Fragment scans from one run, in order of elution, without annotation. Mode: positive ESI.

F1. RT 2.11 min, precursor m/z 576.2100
[110.0473,331]; [120.0567,111]; [155.0639,254]; [207.0882,98]; [213.0864,97]; [217.0823,375]; [229.1160,79]; [235.0788,198]; [245.0887,125]; [249.0569,97]; [266.0800,310]; [314.1207,999]; [315.1203,147]; [331.1074,139]; [363.1197,126]; [419.6538,269]; [420.1549,135]; [428.1458,125]; [468.1694,127]; [468.6738,67]; [573.2250,73]; [576.2083,515]

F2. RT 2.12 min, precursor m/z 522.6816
[84.0590,174]; [86.0754,732]; [102.0313,85]; [116.0465,146]; [120.0556,131]; [129.0763,300]; [130.0257,93]; [131.0916,193]; [148.0322,239]; [157.0686,86]; [185.0594,149]; [235.0534,213]; [240.0938,159]; [242.1096,235]; [263.0962,280]; [314.0839,88]; [332.0918,999]; [333.0948,163]; [356.1298,155]; [391.6602,176]; [472.1646,173]; [522.6790,252]

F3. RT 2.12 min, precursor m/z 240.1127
[83.0400,36]; [86.0753,999]; [89.0194,38]; [94.0279,45]; [95.0367,68]; [110.0467,737]; [111.0528,57]; [116.0473,43]; [120.0563,64]; [122.0471,39]; [138.0433,59]; [155.0220,44]; [156.0468,64]; [157.0752,39]; [166.0285,361]; [178.0982,114]; [190.1012,55]; [199.1433,37]; [223.1180,151]; [234.0885,224]; [235.0832,129]; [240.1118,56]

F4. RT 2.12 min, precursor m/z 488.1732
[84.0233,88]; [98.0374,82]; [110.0455,104]; [120.0557,609]; [126.0300,124]; [130.0247,83]; [147.0500,320]; [198.0798,85]; [216.0853,159]; [217.0959,641]; [218.0999,95]; [227.0625,83]; [244.0887,999]; [245.0870,760]; [246.0929,146]; [263.0923,99]; [311.1460,91]; [339.1309,63]; [341.1270,740]; [342.1293,155]; [357.1449,84]; [488.1726,916]

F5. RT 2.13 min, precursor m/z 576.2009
[110.0460,160]; [120.0211,122]; [155.0615,148]; [213.0841,69]; [217.0793,259]; [229.1126,189]; [235.0763,105]; [245.0845,105]; [266.0772,219]; [314.1157,999]; [315.1186,188]; [331.1044,81]; [332.0691,65]; [350.0768,145]; [363.1132,103]; [376.1242,132]; [420.1485,127]; [428.1396,102]; [468.1644,120]; [468.6687,66]; [573.2145,67]; [576.1998,583]

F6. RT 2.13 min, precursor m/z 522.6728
[84.0575,189]; [86.0738,632]; [116.0444,274]; [120.0543,441]; [129.0753,251]; [130.0219,122]; [131.0891,120]; [148.0306,239]; [185.0580,230]; [213.0839,279]; [235.0493,161]; [240.0897,201]; [242.1068,243]; [263.0915,784]; [264.0965,125]; [332.0874,999]; [333.0888,144]; [356.1266,155]; [391.6575,115]; [392.1606,107]; [472.1599,231]; [522.6741,246]

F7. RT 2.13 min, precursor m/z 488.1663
[84.0216,88]; [86.0743,77]; [120.0541,594]; [126.0303,70]; [147.0468,388]; [180.0685,69]; [212.0911,95]; [216.0803,153]; [217.0933,562]; [218.0954,91]; [244.0850,861]; [245.0842,923]; [246.0856,84]; [263.0941,143]; [291.1192,141]; [314.1176,79]; [339.1360,75]; [341.1210,937]; [342.1251,133]; [343.1194,72]; [406.1617,138]; [488.1673,999]

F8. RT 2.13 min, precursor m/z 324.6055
[84.0582,439]; [86.0744,576]; [116.0433,999]; [120.0541,370]; [127.0569,220]; [129.0742,404]; [130.0381,480]; [138.0268,329]; [139.0576,238]; [155.0505,229]; [159.0584,473]; [170.0276,256]; [183.1124,478]; [185.1274,402]; [188.0349,438]; [211.1039,448]; [229.1116,282]; [257.0989,244]; [271.0970,192]; [276.0870,194]; [293.1133,746]; [302.0988,919]

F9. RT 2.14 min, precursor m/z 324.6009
[84.0564,582]; [86.0717,462]; [110.0449,184]; [116.0419,447]; [120.0521,399]; [129.0717,571]; [130.0360,616]; [132.0516,186]; [138.0239,568]; [139.0555,236]; [146.0263,235]; [147.0811,195]; [159.0576,902]; [183.1119,847]; [185.1258,660]; [188.0330,622]; [211.1009,317]; [257.0941,219]; [271.0901,228]; [276.0825,349]; [293.1075,460]; [302.0922,999]

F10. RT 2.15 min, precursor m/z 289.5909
[84.0203,642]; [84.0571,201]; [86.0729,673]; [98.0339,129]; [106.0228,169]; [120.0520,999]; [126.0251,147]; [129.0737,377]; [130.0363,445]; [130.0557,106]; [131.0382,116]; [143.0865,105]; [147.0460,132]; [195.0710,153]; [212.0966,129]; [217.0379,115]; [217.0902,167]; [227.0497,130]; [228.0547,115]; [229.1086,105]; [244.0827,221]; [245.0797,373]

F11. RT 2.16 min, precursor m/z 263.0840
[103.0261,42]; [116.0410,964]; [117.0442,39]; [120.0506,999]; [121.0533,76]; [263.0837,405]

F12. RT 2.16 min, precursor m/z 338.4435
[84.0559,390]; [86.0714,67]; [104.0248,115]; [110.0424,866]; [115.0579,76]; [120.0502,220]; [129.0704,231]; [130.0550,136]; [147.0786,279]; [184.0680,94]; [198.0651,64]; [217.0859,173]; [226.0802,268]; [226.1037,105]; [240.0763,160]; [244.1145,999]; [245.0776,101]; [245.1149,128]; [266.1049,130]; [274.0951,104]; [298.0933,108]; [312.0882,136]

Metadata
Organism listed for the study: Homo sapiens
Mass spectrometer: maXis
Sample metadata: method: C18 reverse phase, positive ESI, maXis Impact HD; medium: tryptic soy broth; setting: aerobic; material: culture supernatant; strain: Lactobacillus gasseri 224-1; extract: SPE, 100% methanol elution
Study: HMP cultures full set
Tags: bacteria, cultures, gut
Accession: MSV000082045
